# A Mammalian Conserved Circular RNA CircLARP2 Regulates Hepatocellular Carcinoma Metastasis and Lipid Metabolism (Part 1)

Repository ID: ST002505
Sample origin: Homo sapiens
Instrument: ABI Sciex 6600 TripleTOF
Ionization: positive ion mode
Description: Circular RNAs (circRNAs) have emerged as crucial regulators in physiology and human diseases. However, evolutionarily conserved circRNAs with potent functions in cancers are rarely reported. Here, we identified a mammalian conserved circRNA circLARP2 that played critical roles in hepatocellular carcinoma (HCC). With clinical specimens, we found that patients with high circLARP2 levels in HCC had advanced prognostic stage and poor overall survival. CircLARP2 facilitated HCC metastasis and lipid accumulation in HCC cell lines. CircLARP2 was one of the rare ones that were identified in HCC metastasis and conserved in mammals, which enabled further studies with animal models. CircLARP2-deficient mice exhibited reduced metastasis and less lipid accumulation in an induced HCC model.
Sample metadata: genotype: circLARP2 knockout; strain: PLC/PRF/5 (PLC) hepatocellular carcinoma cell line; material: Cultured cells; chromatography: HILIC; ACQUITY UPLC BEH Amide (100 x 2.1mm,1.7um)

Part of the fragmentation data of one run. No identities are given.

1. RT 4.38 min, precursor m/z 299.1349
138.066 10
156.023 10
156.039 71
182.053 100

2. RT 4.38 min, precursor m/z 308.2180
60.059 75
70.062 25
94.928 50
98.058 25
118.088 100
119.084 100
119.095 50
120.094 100
130.096 25
131.086 25
132.089 25
132.100 50
176.874 75
176.888 25
189.132 50
190.140 75
191.132 50
191.149 100

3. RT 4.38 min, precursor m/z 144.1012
44.049 25
55.054 25
58.062 50
70.061 25
70.067 25
72.081 25
81.066 25
84.075 50
84.084 75
102.050 25
117.058 25
144.098 100

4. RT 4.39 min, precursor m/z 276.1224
40.963 18
113.056 5
114.049 18
115.046 9
115.054 5
157.045 9
158.041 58
159.043 100

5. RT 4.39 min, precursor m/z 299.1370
112.055 11
156.046 39
156.060 11
182.055 100

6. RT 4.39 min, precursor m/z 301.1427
40.959 25
56.968 25
124.037 50
124.051 25
140.036 25
153.020 25
156.030 25
158.029 25
170.055 100
182.049 25
184.046 25
184.061 50
188.059 25

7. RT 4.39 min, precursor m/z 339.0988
114.885 50
176.880 100

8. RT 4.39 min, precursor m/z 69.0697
41.040 100

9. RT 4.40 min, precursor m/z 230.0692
98.972 100
112.050 40
124.037 20
156.041 40

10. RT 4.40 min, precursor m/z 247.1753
58.063 3
70.066 62
71.048 3
88.079 3
104.103 10
112.089 17
118.088 100
124.037 3
124.090 3
130.099 28

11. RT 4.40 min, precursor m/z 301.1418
40.962 25
118.088 25
124.040 25
126.064 50
140.045 25
158.043 50
170.042 100
184.044 25
184.055 50
184.068 25

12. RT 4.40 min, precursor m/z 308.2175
60.055 40
70.066 60
71.067 20
71.074 20
94.925 20
118.084 80
119.089 80
120.086 100
120.097 40
130.085 20
132.091 20
172.113 60
173.120 20
174.118 20
176.875 80
176.891 40
189.136 60
191.128 40

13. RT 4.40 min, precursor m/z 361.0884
88.016 33
96.076 33
112.894 33
118.084 33
140.071 100
153.024 67
156.035 33
156.048 67
170.046 33
192.036 67
192.050 33
208.010 100
208.026 100
230.075 67
301.146 33

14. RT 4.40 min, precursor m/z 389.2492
70.063 60
112.086 40
129.056 40
156.034 20
183.145 20
225.171 60
253.158 20
372.208 40
372.238 60
389.253 100

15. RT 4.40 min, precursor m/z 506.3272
118.087 5
118.096 5
371.219 5
389.253 100

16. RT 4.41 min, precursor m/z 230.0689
56.963 20
70.059 20
98.970 100
153.033 20
156.039 40

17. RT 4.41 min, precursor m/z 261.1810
112.894 17
118.090 17
144.098 100
144.123 9

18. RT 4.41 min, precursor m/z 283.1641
40.960 33
112.892 33
136.077 67
140.066 67
166.083 100

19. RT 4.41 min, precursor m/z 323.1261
112.889 100
112.898 100
114.896 100
116.889 100

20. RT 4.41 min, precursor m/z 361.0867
96.072 12
112.894 12
118.088 12
140.068 35
156.041 12
170.049 12
192.042 23
208.016 100
230.071 12
283.134 12

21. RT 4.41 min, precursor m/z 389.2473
70.065 50
112.089 25
140.083 25
157.097 25
157.113 50
168.140 25
183.147 25
183.158 50
225.171 75
233.146 50
242.190 25
253.167 25
371.219 25
372.200 25
389.245 100

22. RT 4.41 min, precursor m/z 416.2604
94.925 8
112.904 15
114.891 8
129.051 8
156.042 8
267.162 8
268.130 8
285.171 100
285.181 15

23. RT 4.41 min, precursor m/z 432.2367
112.894 5
124.037 5
153.015 5
170.042 14
283.127 5
284.116 9
301.141 100
319.150 5

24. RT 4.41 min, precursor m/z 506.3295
176.871 6
225.154 6
225.190 6
301.134 6
372.213 6
389.248 100

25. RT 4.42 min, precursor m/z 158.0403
40.961 100
84.083 4

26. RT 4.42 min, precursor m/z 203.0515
44.046 100
86.091 100
130.062 100

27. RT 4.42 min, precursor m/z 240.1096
119.086 20
120.034 20
127.065 40
152.047 20
154.069 20
165.062 100
165.071 40
166.073 20
168.085 80
168.096 40
179.070 40
179.077 20
179.090 20
180.090 20
195.068 20
196.080 40

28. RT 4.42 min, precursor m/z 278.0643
159.041 100

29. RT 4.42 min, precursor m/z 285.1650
86.096 100
86.101 50
152.055 100
153.041 50

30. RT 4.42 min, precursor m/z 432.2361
58.065 4
60.054 4
118.077 8
118.087 8
124.045 4
130.083 4
153.022 4
170.042 17
172.115 4
189.124 4
189.136 8
208.010 4
283.125 4
284.112 4
301.138 100

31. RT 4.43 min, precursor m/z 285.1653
86.099 100
118.084 50
152.052 50
153.048 50
153.055 100
244.088 50

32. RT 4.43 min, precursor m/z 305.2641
112.895 33
118.091 100
160.049 33
241.115 33
287.116 33

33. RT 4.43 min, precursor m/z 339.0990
112.892 100
114.890 50
140.066 50
249.112 50

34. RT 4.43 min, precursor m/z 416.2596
94.925 4
112.891 4
118.077 4
129.046 4
154.077 4
171.090 4
208.026 9
239.147 4
239.171 4
267.151 9
285.162 100

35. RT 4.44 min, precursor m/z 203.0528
44.051 100
145.098 100

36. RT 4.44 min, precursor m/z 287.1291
94.930 50
98.977 50
140.075 100
141.068 50

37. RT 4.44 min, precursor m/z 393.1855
112.889 9
141.066 9
166.065 18
176.878 9
223.960 9
241.106 35
241.122 26
242.131 100
276.167 9

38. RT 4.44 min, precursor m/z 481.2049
112.892 14
230.068 100
242.067 28
260.075 14
290.083 14
320.089 28

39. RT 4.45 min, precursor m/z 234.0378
69.069 25
116.084 25
117.105 100
118.076 75
119.090 25
144.061 50

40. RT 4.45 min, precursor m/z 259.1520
96.071 75
96.078 25
97.078 50
128.063 25
140.070 100
141.068 75
142.076 100

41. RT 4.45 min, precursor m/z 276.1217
40.956 10
85.024 10
113.052 10
114.049 52
115.040 10
115.051 21
115.060 10
158.037 100
159.042 66

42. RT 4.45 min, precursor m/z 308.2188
70.063 33
118.085 100
119.087 100
119.092 33
120.088 67
156.035 33
176.087 33
176.867 33
176.880 33
190.132 67
190.140 33
191.132 33
191.145 67

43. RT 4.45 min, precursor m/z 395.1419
112.048 8
112.893 8
114.888 4
156.039 100
158.046 4
278.045 4

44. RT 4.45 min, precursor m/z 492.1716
192.036 100
207.999 50
208.022 50
301.119 50

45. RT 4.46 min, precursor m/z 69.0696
41.040 100

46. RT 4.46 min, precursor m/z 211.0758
122.025 100

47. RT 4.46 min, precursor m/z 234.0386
55.052 20
72.051 20
85.026 40
117.047 20
117.104 100
118.079 40
119.081 20
155.073 40
161.073 40

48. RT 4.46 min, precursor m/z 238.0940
92.014 33
118.080 33
119.090 33
119.929 33
120.099 33
121.111 67
124.050 33
133.042 33
147.055 67
147.065 33
165.055 33
165.071 33
175.057 67
175.064 33
177.058 67
178.067 100
193.058 67
194.065 67

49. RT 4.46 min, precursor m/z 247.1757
43.027 2
58.063 5
59.070 2
70.063 35
71.053 5
88.072 2
104.104 2
104.113 2
112.087 21
118.088 100
130.097 28
136.059 2

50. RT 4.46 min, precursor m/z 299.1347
112.044 19
136.057 19
156.028 19
156.035 19
156.046 38
182.057 100
182.076 19

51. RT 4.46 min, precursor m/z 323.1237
114.893 100
118.090 100
156.034 50

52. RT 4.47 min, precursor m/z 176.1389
58.067 16
59.072 20
118.088 100

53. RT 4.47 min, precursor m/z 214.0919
82.995 100
86.099 50
111.001 50
138.048 50
168.090 50
172.864 50

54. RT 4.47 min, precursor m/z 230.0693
54.982 10
56.962 10
85.033 10
96.054 10
98.977 100
108.013 10
113.077 10
118.080 10
122.022 10
124.034 10
124.040 10
138.053 21
153.015 10
156.041 10

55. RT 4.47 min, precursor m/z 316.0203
118.079 100

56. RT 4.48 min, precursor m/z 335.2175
60.084 13
85.026 80
112.892 4
144.091 4
144.101 4
159.064 49
160.045 8
186.014 4
204.028 8
218.134 100

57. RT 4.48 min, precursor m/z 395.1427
112.049 7
112.892 13
114.902 13
156.041 100

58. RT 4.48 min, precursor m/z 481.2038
223.973 33
230.073 100
242.063 67
260.046 33
260.078 33
290.085 67
290.102 33
296.027 100
320.107 67
481.206 33

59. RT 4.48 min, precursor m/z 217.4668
85.026 100
111.047 50
118.087 50

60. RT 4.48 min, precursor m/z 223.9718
45.035 50
82.059 50
96.041 50
121.083 50
138.053 100
138.065 50
140.058 50
146.077 50

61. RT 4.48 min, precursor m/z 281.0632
40.963 100
116.051 50
121.085 50

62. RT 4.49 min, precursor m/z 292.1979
60.054 12
116.069 12
118.088 100
158.096 25
175.109 25
175.124 37

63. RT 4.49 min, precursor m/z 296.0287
279.105 50
279.129 100

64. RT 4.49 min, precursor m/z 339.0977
112.894 50
114.891 100
118.087 50
170.047 50

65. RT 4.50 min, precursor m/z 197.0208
70.954 100
72.936 100
114.947 100

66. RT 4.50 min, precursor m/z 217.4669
85.024 100
96.041 20
111.044 40
138.058 20
171.103 20

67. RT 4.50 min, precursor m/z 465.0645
208.006 12
214.087 12
223.973 35
226.066 12
244.074 100
244.101 12
255.938 12
280.055 24
296.025 35
296.039 24
296.049 12

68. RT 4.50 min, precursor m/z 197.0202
114.944 100

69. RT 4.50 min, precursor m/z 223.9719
120.074 50
121.077 50
128.051 50
138.058 100
140.061 100

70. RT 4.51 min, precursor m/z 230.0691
84.075 12
85.025 35
85.033 24
98.973 100
118.079 12
153.024 12
170.053 24
170.062 12

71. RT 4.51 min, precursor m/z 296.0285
102.054 50
279.110 50
279.133 100

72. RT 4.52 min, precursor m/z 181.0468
54.989 29
56.960 6
98.678 6
98.974 100

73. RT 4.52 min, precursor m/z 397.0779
96.922 25
112.896 50
146.012 25
158.034 25
176.057 50
279.044 25
296.025 75
324.034 25
324.059 75
324.082 100

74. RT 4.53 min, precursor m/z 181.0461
54.986 24
98.667 5
98.970 100
